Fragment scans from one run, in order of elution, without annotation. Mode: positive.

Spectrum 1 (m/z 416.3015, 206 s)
85.0345 (0.158);
109.1066 (0.105);
124.0702 (0.137);
132.0736 (0.113);
135.1247 (0.147);
144.0671 (0.087);
212.1195 (0.095);
212.9816 (0.089);
220.1840 (0.089);
238.1101 (0.095);
287.1436 (0.097);
294.1391 (0.245);
297.1400 (0.100);
319.1599 (0.111);
337.1871 (0.179);
347.1329 (0.100);
353.1920 (0.100);
401.2130 (0.095);
409.1711 (0.103);
414.2788 (0.100);
414.6835 (0.174);
416.2997 (1.000)

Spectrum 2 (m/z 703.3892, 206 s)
138.0576 (0.128);
144.0655 (0.061);
146.1685 (0.061);
148.0769 (0.054);
168.0689 (0.096);
186.0786 (0.155);
204.0895 (1.000);
205.0911 (0.113);
222.1043 (0.088);
290.0776 (0.057);
319.6894 (0.066);
391.1449 (0.059);
438.1841 (0.056);
464.2721 (0.137);
576.2845 (0.059);
602.0303 (0.089);
644.0098 (0.273);
645.0148 (0.147);
651.8799 (0.057);
670.3909 (0.057);
701.4362 (0.115);
703.3901 (0.089)

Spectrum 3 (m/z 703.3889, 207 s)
138.0581 (0.333);
140.0705 (0.064);
157.0214 (0.062);
168.0705 (0.091);
186.0791 (0.164);
204.0885 (1.000);
205.0984 (0.091);
217.0896 (0.064);
258.1343 (0.062);
269.1148 (0.081);
320.2281 (0.064);
394.7469 (0.058);
398.6626 (0.060);
409.4922 (0.060);
461.2003 (0.054);
527.8254 (0.056);
622.0214 (0.145);
642.7651 (0.083);
644.0100 (0.453);
645.0118 (0.151);
683.2402 (0.056);
683.2922 (0.056)

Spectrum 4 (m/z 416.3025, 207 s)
85.0348 (0.043);
121.1056 (0.030);
123.1262 (0.040);
124.0856 (0.030);
125.0917 (0.025);
135.1196 (0.026);
151.1545 (0.024);
159.1207 (0.041);
191.0917 (0.024);
193.0953 (0.024);
201.1691 (0.035);
235.1283 (0.030);
255.0178 (0.030);
262.9919 (0.026);
283.1093 (0.028);
298.2250 (0.027);
321.2117 (0.032);
327.1450 (0.043);
377.8628 (0.024);
398.2140 (0.024);
413.6596 (0.025);
416.3013 (1.000)

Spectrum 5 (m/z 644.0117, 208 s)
114.0310 (0.032);
118.0694 (0.032);
165.0518 (0.034);
229.1516 (0.031);
264.9274 (0.035);
307.9212 (0.034);
326.1531 (0.046);
344.1892 (0.035);
367.0230 (0.032);
427.1154 (0.034);
441.2435 (0.034);
457.9762 (0.044);
519.0147 (0.048);
582.2001 (0.038);
585.0940 (0.033);
602.0311 (0.126);
603.0355 (0.056);
606.8146 (0.037);
641.0067 (0.364);
641.3058 (0.053);
641.4976 (0.063);
644.0098 (1.000)

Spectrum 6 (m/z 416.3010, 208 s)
85.0336 (0.037);
86.1028 (0.023);
121.1123 (0.020);
125.0604 (0.019);
135.1197 (0.022);
144.1063 (0.021);
149.1358 (0.022);
162.0549 (0.025);
179.0475 (0.028);
191.1839 (0.021);
201.1692 (0.020);
237.1862 (0.030);
239.0657 (0.021);
312.1404 (0.021);
342.6754 (0.018);
357.2491 (0.021);
383.1584 (0.026);
388.1663 (0.018);
405.1303 (0.022);
413.6783 (0.019);
414.2015 (0.023);
416.3000 (1.000)

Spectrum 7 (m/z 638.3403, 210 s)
96.0523 (0.135);
120.0846 (0.266);
137.9528 (0.131);
145.0578 (0.142);
146.1140 (0.131);
172.0993 (0.118);
181.1018 (0.135);
226.1200 (0.190);
229.1591 (1.000);
301.1191 (0.131);
305.1526 (0.242);
311.9503 (0.125);
332.1697 (0.121);
341.2170 (0.128);
518.0120 (0.159);
545.3063 (0.125);
575.9023 (0.142);
583.3140 (0.142);
602.0217 (0.381);
606.3071 (0.138);
617.2654 (0.125);
635.3361 (0.138)

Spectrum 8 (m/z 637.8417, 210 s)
120.0860 (0.174);
186.0903 (0.146);
201.1338 (0.084);
226.1227 (0.108);
229.1604 (1.000);
285.1688 (0.080);
287.1541 (0.138);
316.1268 (0.086);
318.1845 (0.080);
333.1668 (0.100);
355.1616 (0.132);
357.1400 (0.098);
515.2318 (0.160);
545.3095 (0.088);
546.3130 (0.086);
566.2855 (0.088);
582.0086 (0.098);
583.3088 (0.244);
602.0245 (0.268);
603.0407 (0.086);
634.5173 (0.080);
636.2647 (0.084)

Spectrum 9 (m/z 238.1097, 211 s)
95.0885 (0.043);
105.0332 (0.056);
107.0874 (0.054);
150.0596 (0.590);
152.9688 (0.047);
161.0516 (0.050);
163.1022 (0.052);
164.0501 (0.056);
164.0734 (0.256);
165.0804 (0.073);
178.0906 (0.050);
193.0723 (0.069);
197.9896 (0.058);
205.0494 (0.073);
211.0141 (0.073);
211.0592 (0.060);
213.1714 (0.082);
215.9914 (0.065);
216.0840 (0.062);
219.1821 (0.060);
229.1068 (0.045);
238.1101 (1.000)

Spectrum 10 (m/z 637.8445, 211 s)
86.1038 (0.127);
120.0909 (0.071);
185.1675 (0.106);
186.0867 (0.081);
188.1463 (0.084);
198.1287 (0.108);
226.1218 (0.132);
229.1597 (1.000);
230.1605 (0.181);
315.2072 (0.078);
338.1348 (0.070);
355.1607 (0.105);
358.2012 (0.084);
398.2359 (0.116);
500.2924 (0.070);
517.3220 (0.149);
545.3085 (0.136);
546.3167 (0.089);
583.3106 (0.224);
602.0246 (0.158);
634.3574 (0.070);
635.3284 (0.081)

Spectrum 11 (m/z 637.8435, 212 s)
86.1008 (0.041);
120.0848 (0.121);
185.1680 (0.057);
226.1203 (0.056);
228.1351 (0.041);
229.1568 (1.000);
230.1575 (0.149);
232.1333 (0.069);
258.1128 (0.044);
301.1210 (0.044);
333.1539 (0.070);
339.1353 (0.041);
355.1579 (0.103);
358.1953 (0.076);
398.2448 (0.044);
446.2439 (0.047);
515.2064 (0.040);
545.3105 (0.105);
583.3101 (0.191);
584.3132 (0.080);
602.0218 (0.102);
603.0237 (0.039)

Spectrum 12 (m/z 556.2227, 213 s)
131.0934 (0.059);
140.0182 (0.050);
162.0995 (0.052);
166.0751 (0.055);
172.1117 (0.082);
185.1810 (0.060);
214.1426 (0.087);
228.1222 (0.081);
240.1093 (0.062);
256.0791 (0.089);
273.1592 (0.148);
301.1097 (0.052);
301.1554 (1.000);
302.1547 (0.193);
303.1660 (0.067);
368.1699 (0.054);
384.1577 (0.081);
419.2032 (0.076);
455.7378 (0.050);
553.2627 (0.055);
554.2697 (0.087);
556.2281 (0.079)

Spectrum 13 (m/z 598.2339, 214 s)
147.1282 (0.091);
226.0660 (0.086);
243.1533 (0.098);
273.1593 (0.134);
274.1211 (0.134);
275.1064 (0.091);
277.1732 (0.098);
292.1094 (0.084);
300.1404 (0.084);
301.1536 (1.000);
302.1583 (0.499);
303.1652 (0.115);
311.0674 (0.082);
374.0957 (0.089);
422.1263 (0.082);
477.1810 (0.166);
485.1245 (0.098);
498.3607 (0.084);
578.4240 (0.086);
584.5897 (0.084);
594.7289 (0.084);
596.3012 (0.089)

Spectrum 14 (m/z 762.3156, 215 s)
164.0769 (0.084);
297.1686 (0.084);
305.0316 (0.078);
305.0627 (0.104);
320.0804 (0.086);
323.1442 (0.092);
343.1667 (0.100);
347.0664 (0.161);
348.0746 (0.129);
356.1009 (0.074);
392.4440 (0.076);
441.1393 (0.080);
498.2093 (0.076);
512.1566 (0.074);
514.1694 (0.286);
515.1740 (0.155);
602.0176 (0.074);
636.1719 (0.082);
637.2307 (0.094);
638.2481 (0.117);
742.3591 (0.076);
762.3173 (1.000)

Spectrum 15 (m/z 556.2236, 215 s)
133.0919 (0.069);
162.0876 (0.077);
180.1090 (0.100);
211.0905 (0.059);
211.1443 (0.126);
214.1501 (0.116);
227.1229 (0.079);
229.1515 (0.075);
230.1236 (0.059);
238.1435 (0.084);
262.1062 (0.073);
273.1636 (0.265);
301.0786 (0.063);
301.1549 (1.000);
302.1595 (0.171);
322.0790 (0.065);
326.1425 (0.065);
425.4709 (0.067);
459.3152 (0.079);
521.1196 (0.069);
554.2631 (0.079);
554.3167 (0.059)

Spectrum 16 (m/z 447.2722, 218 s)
95.0536 (0.052);
124.0812 (0.061);
133.0984 (0.054);
148.0747 (0.056);
202.0425 (0.062);
225.1490 (0.052);
261.1013 (0.064);
271.1746 (0.052);
279.2495 (0.056);
289.1599 (0.085);
366.8661 (0.056);
371.1779 (0.052);
373.2764 (0.052);
388.1300 (0.057);
397.3197 (0.061);
410.1647 (0.057);
415.2798 (0.062);
429.2928 (0.064);
430.3004 (0.056);
430.3313 (0.164);
445.3042 (0.074);
447.2713 (1.000)

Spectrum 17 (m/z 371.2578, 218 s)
117.0746 (0.241);
121.0757 (0.216);
124.0782 (0.266);
145.1067 (0.212);
159.1194 (0.340);
160.1401 (0.220);
197.1349 (0.245);
199.1502 (0.295);
213.1606 (0.183);
229.9321 (0.170);
243.9377 (0.278);
247.9339 (0.461);
331.9617 (0.228);
339.0013 (0.191);
349.0066 (0.564);
353.2441 (1.000);
354.2480 (0.365);
355.2623 (0.228);
356.2732 (0.178);
358.0122 (0.183);
362.1919 (0.178);
371.2629 (0.739)

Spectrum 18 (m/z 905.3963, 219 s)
374.0563 (0.022);
376.1638 (0.021);
581.1401 (0.023);
594.0377 (0.022);
599.7844 (0.025);
602.0444 (0.021);
629.1086 (0.028);
669.3334 (0.033);
685.8496 (0.021);
697.3188 (0.023);
707.1990 (0.023);
723.4639 (0.027);
770.3171 (0.023);
788.1580 (0.027);
861.3752 (0.028);
876.2567 (0.025);
889.3820 (0.029);
893.4393 (0.022);
901.4065 (0.023);
902.3928 (0.030);
903.5092 (0.024);
905.3954 (1.000)

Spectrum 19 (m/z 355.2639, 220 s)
124.0809 (0.162);
131.0938 (0.181);
133.1059 (0.124);
147.1218 (0.156);
157.1083 (0.148);
173.1348 (0.148);
197.1346 (0.124);
209.1301 (0.089);
211.1495 (0.121);
229.1565 (0.100);
245.1537 (0.143);
248.1768 (0.092);
272.1704 (0.119);
288.1421 (0.116);
293.2139 (0.105);
298.1578 (0.089);
333.1204 (0.151);
337.2585 (0.092);
353.1790 (0.124);
353.2165 (0.194);
353.2451 (0.695);
355.2643 (1.000)

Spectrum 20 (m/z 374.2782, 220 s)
81.0740 (0.087);
84.0876 (0.088);
86.1060 (0.099);
119.0912 (0.092);
131.0852 (0.085);
147.1226 (0.145);
159.1187 (0.104);
161.1364 (0.131);
189.1303 (0.106);
199.1517 (0.088);
211.1519 (0.216);
213.1691 (0.131);
227.1864 (0.085);
229.1615 (0.083);
247.1735 (0.263);
295.2108 (0.095);
337.2545 (0.237);
338.1381 (0.080);
338.2558 (0.113);
355.2649 (1.000);
356.2707 (0.302);
358.0114 (0.087)

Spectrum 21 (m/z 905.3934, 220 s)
137.0668 (0.096);
148.0618 (0.099);
156.0117 (0.140);
231.0911 (0.093);
292.2193 (0.099);
295.0603 (0.090);
357.1485 (0.102);
378.1497 (0.099);
387.0964 (0.093);
393.2089 (0.107);
599.7252 (0.119);
616.0124 (0.102);
622.0159 (0.146);
656.2689 (0.090);
675.4911 (0.113);
783.2953 (0.152);
792.8589 (0.099);
815.4466 (0.096);
865.8256 (0.096);
902.4031 (0.107);
903.3722 (0.122);
905.3938 (1.000)

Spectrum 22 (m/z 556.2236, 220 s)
156.0131 (0.246);
180.1082 (0.090);
217.0994 (0.102);
234.1208 (0.093);
259.1109 (0.332);
260.1117 (0.053);
261.1245 (0.098);
276.1354 (0.118);
301.1516 (0.068);
303.1726 (0.064);
324.1724 (0.123);
366.1878 (0.056);
367.1675 (0.120);
383.1927 (0.061);
384.1895 (0.087);
389.1297 (0.104);
416.1296 (0.067);
431.1394 (0.397);
432.1355 (0.077);
433.1541 (0.072);
514.2086 (0.056);
556.2225 (1.000)

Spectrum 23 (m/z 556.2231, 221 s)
156.0149 (0.259);
180.1049 (0.080);
199.0838 (0.051);
217.0971 (0.093);
232.1086 (0.079);
259.1078 (0.281);
260.1132 (0.075);
261.1277 (0.094);
276.1284 (0.052);
303.1707 (0.126);
324.1671 (0.051);
325.1635 (0.051);
366.1801 (0.054);
367.1711 (0.111);
368.1623 (0.053);
384.1912 (0.064);
389.1262 (0.086);
415.1469 (0.096);
431.1387 (0.224);
432.1430 (0.082);
514.2208 (0.088);
556.2221 (1.000)

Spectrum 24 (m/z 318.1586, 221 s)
92.0563 (0.082);
108.0477 (0.085);
123.0191 (0.085);
124.0774 (0.144);
139.1016 (0.088);
186.1055 (0.082);
192.0422 (0.093);
194.0878 (0.130);
198.0985 (0.104);
199.1344 (0.096);
208.0377 (0.085);
244.0756 (0.085);
246.0483 (0.107);
258.1457 (0.102);
284.1569 (0.093);
286.0762 (0.136);
289.0613 (0.088);
298.0656 (0.119);
299.0998 (0.099);
299.1371 (0.133);
307.0952 (0.195);
318.1613 (1.000)

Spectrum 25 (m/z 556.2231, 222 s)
156.0151 (0.216);
159.0940 (0.089);
180.1036 (0.159);
232.1072 (0.052);
259.1089 (0.097);
260.1152 (0.141);
261.1252 (0.130);
275.1251 (0.061);
303.1730 (0.195);
304.1770 (0.057);
341.1035 (0.070);
366.1837 (0.093);
367.1663 (0.128);
384.1918 (0.111);
431.1382 (0.242);
432.1485 (0.072);
433.1545 (0.071);
514.2178 (0.065);
553.3650 (0.053);
554.2024 (0.064);
554.2647 (0.076);
556.2219 (1.000)

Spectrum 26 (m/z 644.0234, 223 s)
124.0810 (0.173);
159.1221 (0.159);
255.1190 (0.272);
272.9416 (0.163);
275.1423 (0.168);
289.1321 (0.178);
368.6651 (0.168);
373.9666 (0.203);
384.6580 (0.163);
472.9596 (0.173);
493.0946 (0.193);
503.4531 (0.188);
519.1807 (0.297);
520.2151 (0.173);
549.2690 (0.183);
582.0194 (0.208);
596.1830 (0.163);
602.0150 (0.788);
640.9581 (0.268);
641.0042 (1.000);
641.5138 (0.594);
642.0164 (0.163)

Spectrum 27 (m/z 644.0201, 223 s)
167.9404 (0.031);
179.0757 (0.034);
182.0752 (0.030);
185.0602 (0.027);
298.1649 (0.028);
330.1683 (0.031);
333.1535 (0.032);
358.0319 (0.036);
373.1900 (0.030);
406.1817 (0.027);
428.1406 (0.027);
436.6579 (0.035);
582.0172 (0.040);
602.0294 (0.074);
602.2129 (0.031);
605.2198 (0.029);
623.2459 (0.032);
641.0084 (0.169);
641.4994 (0.131);
642.0051 (0.033);
642.3083 (0.039);
644.0111 (1.000)

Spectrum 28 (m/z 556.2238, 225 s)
156.0145 (0.161);
171.0981 (0.064);
199.0913 (0.061);
217.1007 (0.095);
230.1347 (0.043);
232.1096 (0.046);
259.1087 (0.243);
260.1165 (0.163);
261.1217 (0.115);
274.1174 (0.059);
275.1269 (0.068);
276.1341 (0.058);
301.1557 (0.083);
324.1699 (0.041);
366.1766 (0.079);
367.1649 (0.181);
389.1313 (0.046);
416.1272 (0.069);
431.1376 (0.342);
432.1457 (0.048);
514.2173 (0.046);
556.2236 (1.000)

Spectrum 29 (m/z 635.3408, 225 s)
183.0894 (0.098);
204.0954 (0.100);
211.1287 (0.129);
242.0783 (0.122);
271.1471 (0.105);
272.7697 (0.103);
291.1747 (0.124);
299.1371 (0.129);
347.1912 (0.100);
358.1525 (0.239);
364.2274 (0.131);
384.1955 (0.112);
387.1940 (1.000);
388.2013 (0.236);
427.8589 (0.103);
464.2143 (0.148);
466.2287 (0.126);
510.2162 (0.131);
510.2628 (0.210);
511.2628 (0.282);
564.4978 (0.098);
589.2952 (0.200)

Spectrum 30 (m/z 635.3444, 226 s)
204.0871 (0.299);
223.1271 (0.088);
226.1120 (0.092);
270.1407 (0.090);
291.1828 (0.070);
327.1743 (0.085);
357.1467 (0.090);
358.1526 (0.110);
387.1937 (1.000);
388.2022 (0.274);
398.1926 (0.070);
440.1356 (0.090);
464.2171 (0.106);
465.2264 (0.112);
511.2732 (0.423);
512.2676 (0.112);
583.0885 (0.070);
589.3068 (0.310);
590.3134 (0.083);
615.2538 (0.103);
632.3289 (0.077);
635.3401 (0.717)

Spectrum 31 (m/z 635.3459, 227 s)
224.1152 (0.067);
299.1406 (0.137);
322.1317 (0.065);
346.1907 (0.161);
357.1479 (0.151);
358.1532 (0.157);
359.1635 (0.079);
387.1923 (1.000);
388.2018 (0.199);
389.1476 (0.067);
392.1953 (0.074);
406.2133 (0.099);
464.2316 (0.101);
465.2318 (0.231);
466.2370 (0.075);
510.2696 (0.320);
511.2614 (0.132);
512.2648 (0.094);
589.2969 (0.102);
591.3033 (0.067);
632.2813 (0.067);
635.3458 (0.414)

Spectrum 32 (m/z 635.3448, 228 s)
239.1265 (0.111);
298.1207 (0.103);
299.1439 (0.152);
313.1538 (0.091);
323.1383 (0.081);
358.1563 (0.300);
359.1572 (0.144);
367.3419 (0.097);
387.1914 (1.000);
388.1910 (0.376);
389.2020 (0.093);
406.2166 (0.184);
464.2221 (0.206);
465.2300 (0.202);
466.2354 (0.113);
467.2320 (0.091);
510.2608 (0.194);
511.1851 (0.083);
511.2629 (0.253);
589.3101 (0.249);
632.3492 (0.099);
635.3420 (0.838)

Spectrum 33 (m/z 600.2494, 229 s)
130.0895 (0.094);
136.0571 (0.094);
156.0180 (0.145);
173.0698 (0.126);
210.1164 (0.142);
257.1020 (0.101);
275.1025 (0.521);
279.1553 (0.094);
303.1250 (0.138);
304.1404 (0.124);
345.1678 (0.110);
381.1724 (0.117);
453.8881 (0.101);
469.1899 (0.101);
475.1656 (1.000);
476.1810 (0.475);
477.1736 (0.096);
534.2789 (0.124);
554.2054 (0.167);
577.7389 (0.106);
585.2796 (0.101);
598.2615 (0.103)

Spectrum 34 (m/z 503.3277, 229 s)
98.1040 (0.073);
120.0894 (0.147);
145.1035 (0.053);
163.1116 (0.065);
199.1124 (0.055);
217.1398 (0.065);
223.0415 (0.047);
229.1380 (0.050);
257.1889 (1.000);
258.1906 (0.167);
267.1134 (0.053);
307.1532 (0.060);
319.1386 (0.050);
350.1697 (0.053);
392.7161 (0.063);
456.1957 (0.055);
485.1027 (0.060);
486.2114 (0.053);
487.2133 (0.057);
488.2946 (0.053);
500.2707 (0.075);
503.3228 (0.052)

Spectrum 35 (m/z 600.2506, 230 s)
133.0904 (0.220);
156.0190 (0.196);
215.0848 (0.110);
252.1000 (0.084);
254.1520 (0.089);
275.1039 (0.353);
287.1274 (0.089);
290.1200 (0.122);
290.1691 (0.161);
299.1360 (0.086);
300.0591 (0.089);
301.1516 (0.115);
303.1335 (0.227);
345.1799 (0.103);
381.1634 (0.140);
405.1789 (0.086);
475.1661 (1.000);
476.1704 (0.456);
477.1754 (0.297);
503.3851 (0.138);
554.2029 (0.210);
597.2979 (0.119)

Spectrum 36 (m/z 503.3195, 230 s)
120.0834 (0.059);
139.1070 (0.063);
144.0856 (0.052);
160.1387 (0.163);
163.0555 (0.061);
197.1406 (0.065);
202.0822 (0.068);
223.1338 (0.059);
228.8903 (0.057);
229.1573 (0.113);
240.0406 (0.066);
245.1662 (0.093);
257.1874 (1.000);
258.1860 (0.117);
384.8096 (0.079);
404.2564 (0.061);
408.9958 (0.072);
439.2376 (0.057);
459.2614 (0.068);
494.6942 (0.056);
501.3143 (0.117);
503.3234 (0.063)

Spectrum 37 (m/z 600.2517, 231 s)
173.0762 (0.147);
187.0875 (0.124);
275.1047 (0.344);
276.1057 (0.141);
285.1267 (0.184);
289.1581 (0.207);
299.1443 (0.141);
301.1522 (0.221);
304.1328 (0.177);
342.1588 (0.141);
345.1758 (0.224);
346.1872 (0.211);
365.1621 (0.137);
464.2228 (0.181);
475.1630 (1.000);
476.1710 (0.281);
476.8232 (0.124);
477.1798 (0.217);
534.7206 (0.164);
554.2093 (0.445);
585.1577 (0.151);
598.2982 (0.137)

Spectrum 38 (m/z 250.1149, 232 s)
84.0874 (0.064);
109.0545 (0.044);
134.0468 (0.087);
150.0020 (0.102);
169.0796 (0.042);
175.9838 (0.054);
182.0236 (0.071);
182.0536 (1.000);
183.0594 (0.143);
187.1558 (0.047);
191.1072 (0.049);
194.0513 (0.247);
196.1084 (0.071);
199.1119 (0.045);
223.1227 (0.058);
224.0173 (0.062);
226.1713 (0.078);
232.1230 (0.129);
238.1673 (0.047);
241.1248 (0.136);
247.0552 (0.056);
250.1139 (0.920)

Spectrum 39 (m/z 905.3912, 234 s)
227.0458 (0.116);
296.1353 (0.101);
300.9683 (0.098);
349.9787 (0.098);
419.4783 (0.113);
447.2516 (0.101);
480.1737 (0.095);
483.1141 (0.092);
493.0296 (0.092);
493.6955 (0.095);
505.6514 (0.101);
516.2222 (0.101);
554.1694 (0.092);
555.4484 (0.092);
563.2164 (0.107);
565.1091 (0.107);
575.2148 (0.104);
622.0312 (0.150);
682.0112 (0.098);
884.4648 (0.101);
903.3782 (0.107);
905.3882 (1.000)

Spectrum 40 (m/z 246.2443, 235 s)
88.0806 (0.125);
116.9891 (0.075);
124.0900 (0.056);
161.0763 (0.095);
191.1154 (0.105);
193.1201 (0.075);
202.0390 (0.092);
204.9990 (0.082);
211.1236 (0.089);
224.1295 (0.092);
228.1312 (0.066);
228.2359 (0.089);
234.9764 (0.059);
240.9121 (0.075);
241.9943 (0.075);
242.1297 (0.085);
246.2456 (1.000)

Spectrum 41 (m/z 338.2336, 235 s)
85.0346 (0.389);
119.0897 (0.181);
125.0065 (0.255);
125.0871 (0.295);
147.1268 (0.295);
159.1189 (0.188);
182.1218 (0.195);
209.1384 (0.181);
220.1007 (0.201);
231.1409 (0.215);
241.1632 (0.181);
248.1058 (0.235);
251.1011 (0.188);
262.1103 (0.268);
279.1570 (0.450);
281.1129 (0.215);
299.1388 (0.215);
301.1548 (0.201);
309.1907 (0.262);
321.1242 (0.215);
331.0782 (0.228);
338.2321 (1.000)

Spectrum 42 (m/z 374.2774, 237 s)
107.0903 (0.036);
131.0894 (0.041);
133.1059 (0.048);
135.1209 (0.032);
143.0905 (0.032);
145.1068 (0.073);
157.1043 (0.031);
159.1212 (0.104);
161.1356 (0.035);
173.1330 (0.038);
175.1543 (0.040);
185.1383 (0.034);
199.1499 (0.057);
207.1437 (0.035);
213.1671 (0.113);
241.2001 (0.060);
337.2527 (0.051);
349.0093 (0.036);
355.2646 (1.000);
356.2690 (0.304);
357.2718 (0.046);
374.2761 (0.065)

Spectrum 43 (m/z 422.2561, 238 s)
85.0349 (0.162);
93.0395 (0.111);
112.0610 (0.094);
117.0735 (0.142);
124.0658 (0.094);
126.0644 (0.108);
131.0914 (0.088);
136.0810 (0.114);
160.1417 (0.091);
166.0917 (0.259);
197.1355 (0.103);
206.1034 (0.125);
225.1308 (0.103);
230.1997 (0.091);
243.1654 (0.085);
245.1499 (0.105);
246.1202 (0.103);
345.1647 (0.111);
363.1732 (0.140);
393.0743 (0.094);
403.3148 (0.117);
422.2531 (1.000)

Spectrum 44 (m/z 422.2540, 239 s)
83.0971 (0.063);
85.0354 (0.264);
120.0935 (0.080);
124.0832 (0.092);
156.0150 (0.115);
159.0848 (0.092);
196.1306 (0.065);
208.1024 (0.069);
223.1178 (0.067);
226.1111 (0.067);
231.1662 (0.067);
246.0372 (0.061);
308.0887 (0.071);
314.2090 (0.090);
330.1979 (0.071);
361.2027 (0.065);
363.1757 (0.065);
367.3075 (0.082);
415.6878 (0.065);
420.1980 (0.073);
420.2521 (0.076);
422.2575 (1.000)

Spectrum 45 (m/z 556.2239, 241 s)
116.0794 (0.030);
133.0927 (0.080);
146.0975 (0.038);
168.1090 (0.042);
177.0555 (0.036);
214.1463 (0.044);
235.8006 (0.037);
256.0726 (0.031);
256.1572 (0.033);
273.1657 (0.073);
286.1281 (0.036);
293.2291 (0.033);
299.1386 (0.125);
301.1566 (1.000);
302.1594 (0.379);
357.2871 (0.035);
365.1599 (0.041);
395.2177 (0.035);
402.2133 (0.035);
414.2505 (0.032);
512.1995 (0.039);
556.2264 (0.057)

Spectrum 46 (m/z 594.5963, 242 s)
126.0606 (0.096);
133.0918 (0.088);
166.0900 (0.060);
186.0754 (0.081);
204.0869 (0.233);
211.1268 (0.126);
343.1663 (1.000);
344.1664 (0.224);
345.1729 (0.076);
395.2285 (0.105);
413.2351 (0.215);
438.2087 (0.057);
466.2373 (0.117);
467.2290 (0.075);
469.2491 (0.056);
493.1918 (0.154);
511.2067 (0.166);
512.2098 (0.070);
529.2164 (0.293);
530.2272 (0.088);
591.3159 (0.559);
592.3263 (0.350)

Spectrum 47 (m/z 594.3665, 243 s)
126.0581 (0.065);
138.0583 (0.051);
144.0727 (0.061);
168.0693 (0.049);
204.0895 (0.214);
343.1657 (1.000);
344.1698 (0.292);
345.1724 (0.043);
347.1893 (0.041);
348.2035 (0.046);
395.2200 (0.049);
412.2337 (0.052);
413.2383 (0.130);
431.2448 (0.062);
466.2368 (0.146);
467.2356 (0.067);
493.1946 (0.071);
511.2044 (0.117);
529.2160 (0.099);
587.2527 (0.046);
591.3170 (0.753);
592.3240 (0.292)

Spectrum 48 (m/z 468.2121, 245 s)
215.1797 (0.079);
287.1481 (0.107);
288.1484 (0.109);
299.1416 (0.106);
301.1516 (0.069);
311.2346 (0.149);
325.2579 (0.073);
371.2622 (0.085);
379.3048 (0.109);
396.1879 (0.078);
397.3138 (0.262);
398.3157 (0.118);
408.1944 (0.129);
411.2932 (0.126);
412.2925 (0.112);
413.3024 (0.068);
415.3197 (0.109);
429.2990 (0.067);
433.3314 (0.079);
466.2019 (0.221);
466.2938 (0.083);
468.2138 (1.000)

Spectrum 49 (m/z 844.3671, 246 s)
164.0790 (0.053);
165.0646 (0.047);
325.1696 (0.048);
355.2621 (0.072);
362.1508 (0.047);
380.1617 (0.071);
381.1690 (0.084);
382.1775 (0.085);
397.1880 (0.060);
406.1726 (0.137);
408.1602 (0.048);
422.1654 (0.048);
423.2037 (0.046);
424.1922 (0.205);
529.2460 (0.062);
530.2255 (0.065);
531.2289 (0.056);
578.2053 (0.359);
579.2100 (0.081);
704.2949 (0.062);
842.3470 (0.051);
844.3686 (1.000)

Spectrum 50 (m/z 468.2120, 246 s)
119.0900 (0.182);
121.1049 (0.140);
159.1183 (0.168);
215.1467 (0.095);
253.1581 (0.103);
309.1259 (0.105);
320.1695 (0.105);
332.1365 (0.150);
353.2459 (0.116);
368.3162 (0.103);
371.2579 (0.161);
391.1622 (0.134);
395.1845 (0.124);
397.3048 (0.292);
398.3174 (0.121);
406.1775 (0.121);
408.1917 (0.258);
415.3177 (0.240);
429.2953 (0.134);
433.3294 (0.174);
466.1976 (0.303);
468.2118 (1.000)

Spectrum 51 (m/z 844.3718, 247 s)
137.0312 (0.102);
226.7462 (0.138);
350.1544 (0.156);
380.1624 (0.138);
382.1728 (0.105);
406.1746 (0.408);
407.1797 (0.192);
424.1906 (0.171);
493.5266 (0.132);
537.1744 (0.105);
544.2043 (0.111);
562.2433 (0.108);
578.2064 (0.360);
579.1991 (0.219);
673.3793 (0.105);
677.2687 (0.153);
701.2639 (0.147);
703.2751 (0.159);
705.2924 (0.102);
719.2901 (0.168);
842.4794 (0.105);
844.3775 (1.000)

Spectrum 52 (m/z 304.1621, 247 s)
81.0806 (0.106);
86.1047 (0.067);
110.0634 (0.075);
124.0839 (0.106);
136.9528 (0.089);
148.0793 (1.000);
149.0906 (0.094);
154.0907 (0.092);
166.0868 (0.197);
181.0974 (0.111);
196.1209 (0.083);
211.0637 (0.067);
211.1277 (0.069);
223.1244 (0.081);
225.0980 (0.067);
229.1428 (0.069);
235.9362 (0.264);
247.1445 (0.092);
256.1461 (0.072);
273.1593 (0.422);
287.1398 (0.086);
291.1754 (0.333)

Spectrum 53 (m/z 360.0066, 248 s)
81.0755 (0.248);
83.0553 (0.109);
108.0900 (0.095);
111.0742 (0.112);
163.0048 (0.105);
182.9955 (0.112);
203.0797 (0.102);
247.9330 (0.099);
254.9247 (0.119);
293.6829 (0.129);
307.1346 (0.109);
309.1621 (0.116);
312.2904 (0.102);
314.6572 (0.116);
325.1479 (0.105);
326.1786 (0.109);
331.1207 (0.102);
333.1439 (0.126);
343.1680 (0.109);
347.0482 (0.119);
353.0410 (0.116);
358.2623 (1.000)

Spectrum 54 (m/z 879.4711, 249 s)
177.0587 (0.150);
255.1794 (0.070);
267.1508 (0.072);
314.2351 (0.078);
325.1631 (0.161);
343.1629 (0.070);
373.2766 (0.076);
390.2166 (0.095);
411.2477 (0.076);
434.2043 (0.129);
448.2201 (0.089);
449.2237 (0.097);
506.2318 (0.184);
507.2457 (0.206);
507.3047 (0.072);
508.2451 (0.178);
533.1874 (0.072);
631.3105 (1.000);
632.2438 (0.114);
632.3151 (0.324);
633.3173 (0.174);
879.4713 (0.833)

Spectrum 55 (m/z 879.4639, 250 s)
341.1571 (0.040);
343.1685 (0.047);
344.1656 (0.056);
351.0894 (0.036);
355.2686 (0.036);
372.9044 (0.043);
373.2718 (0.036);
375.1992 (0.051);
390.2231 (0.036);
434.2037 (0.164);
435.2109 (0.068);
439.1865 (0.047);
448.2232 (0.105);
506.2274 (0.097);
507.2333 (0.153);
508.2474 (0.129);
509.2639 (0.037);
631.2457 (0.066);
631.3145 (0.544);
632.3137 (0.172);
877.4448 (0.050);
879.4720 (1.000)

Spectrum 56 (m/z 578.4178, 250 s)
80.0610 (0.106);
87.0485 (0.063);
89.0657 (0.986);
102.0735 (0.274);
111.0786 (0.057);
124.0857 (0.403);
133.0904 (1.000);
146.0958 (0.185);
155.1038 (0.262);
166.0900 (0.071);
168.1098 (0.156);
175.1020 (0.050);
177.1145 (0.366);
190.1221 (0.043);
199.1281 (0.227);
210.1163 (0.052);
219.1305 (0.045);
221.1385 (0.147);
243.1510 (0.078);
265.1648 (0.085);
575.3309 (0.054);
578.4199 (0.129)

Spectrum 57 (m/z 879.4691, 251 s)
191.0377 (0.040);
285.1648 (0.040);
343.1703 (0.041);
375.1885 (0.047);
390.2122 (0.051);
418.2725 (0.042);
434.2055 (0.097);
435.2223 (0.050);
448.2193 (0.044);
468.2510 (0.091);
493.3869 (0.040);
506.2320 (0.089);
507.2310 (0.263);
508.2486 (0.155);
509.2429 (0.073);
512.2717 (0.042);
622.0163 (0.040);
631.3104 (0.737);
632.3206 (0.224);
633.3166 (0.100);
743.1964 (0.051);
879.4681 (1.000)

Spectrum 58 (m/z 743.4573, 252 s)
89.0658 (0.691);
124.0850 (0.351);
133.0917 (1.000);
146.0975 (0.129);
155.1017 (0.318);
161.1181 (0.122);
167.0907 (0.141);
169.1160 (0.122);
177.1169 (0.383);
178.1239 (0.132);
212.1390 (0.183);
221.1380 (0.322);
223.1346 (0.119);
232.2590 (0.158);
243.1488 (0.238);
345.1933 (0.135);
355.2595 (0.132);
357.0949 (0.135);
374.2251 (0.129);
491.2442 (0.138);
626.1575 (0.138);
741.3364 (0.187)

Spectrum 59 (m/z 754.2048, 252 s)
80.0601 (0.163);
87.0520 (0.324);
89.0654 (0.712);
102.0733 (0.352);
117.0954 (0.199);
124.0870 (0.407);
133.0906 (1.000);
134.0944 (0.130);
143.9697 (0.127);
146.0974 (0.393);
159.0862 (0.141);
177.1141 (0.853);
178.1183 (0.144);
188.1003 (0.139);
199.1249 (0.457);
207.0580 (0.130);
219.1278 (0.130);
221.1406 (0.831);
265.1624 (0.244);
283.1760 (0.211);
287.1763 (0.188);
302.1707 (0.127)

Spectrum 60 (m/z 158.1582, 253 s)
102.0961 (0.154);
107.0008 (0.037);
125.0054 (0.026);
135.9430 (0.042);
158.1582 (1.000)

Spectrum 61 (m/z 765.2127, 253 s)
87.0493 (0.172);
89.0654 (0.837);
95.0556 (0.169);
102.0721 (0.339);
117.0936 (0.292);
124.0853 (0.204);
133.0887 (1.000);
161.1219 (0.176);
168.1093 (0.304);
177.1173 (0.342);
188.1095 (0.132);
199.1268 (0.361);
204.0872 (0.144);
212.1377 (0.172);
221.1409 (0.655);
243.1542 (0.273);
265.1691 (0.160);
301.1531 (0.147);
309.1988 (0.129);
331.1751 (0.154);
355.2509 (0.166);
404.2065 (0.125)

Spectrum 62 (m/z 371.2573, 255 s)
93.0772 (0.281);
95.0922 (0.222);
137.0105 (0.366);
145.0706 (0.242);
172.0979 (0.209);
229.1694 (0.320);
247.9324 (0.425);
250.9846 (0.255);
252.1916 (0.216);
275.2079 (0.301);
285.9489 (0.497);
297.9814 (0.281);
317.2309 (0.366);
328.8087 (0.229);
328.9553 (0.314);
329.0482 (0.235);
338.9979 (0.216);
340.0027 (0.255);
349.0055 (1.000);
353.2505 (0.863);
354.2454 (0.248);
360.0114 (0.765)

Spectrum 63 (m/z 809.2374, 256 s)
89.0650 (0.508);
102.0600 (0.134);
117.0946 (0.101);
124.0796 (0.121);
133.0906 (1.000);
144.0798 (0.144);
155.0999 (0.215);
168.1138 (0.099);
175.0952 (0.136);
177.1152 (0.508);
199.1285 (0.273);
221.1384 (0.186);
243.1521 (0.184);
251.0820 (0.095);
256.1562 (0.111);
265.1689 (0.235);
407.2844 (0.105);
429.6596 (0.087);
493.2689 (0.097);
572.3575 (0.079);
573.3507 (0.079);
636.7632 (0.085)

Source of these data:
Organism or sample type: Homo sapiens
MS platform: impact
Extract: ethanol-water (9:1)
Clinical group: healthy
Time: day 14
Material: feces
Method: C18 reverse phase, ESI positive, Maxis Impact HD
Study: Malawi Legume Study
Tags: Stool, metabolomics
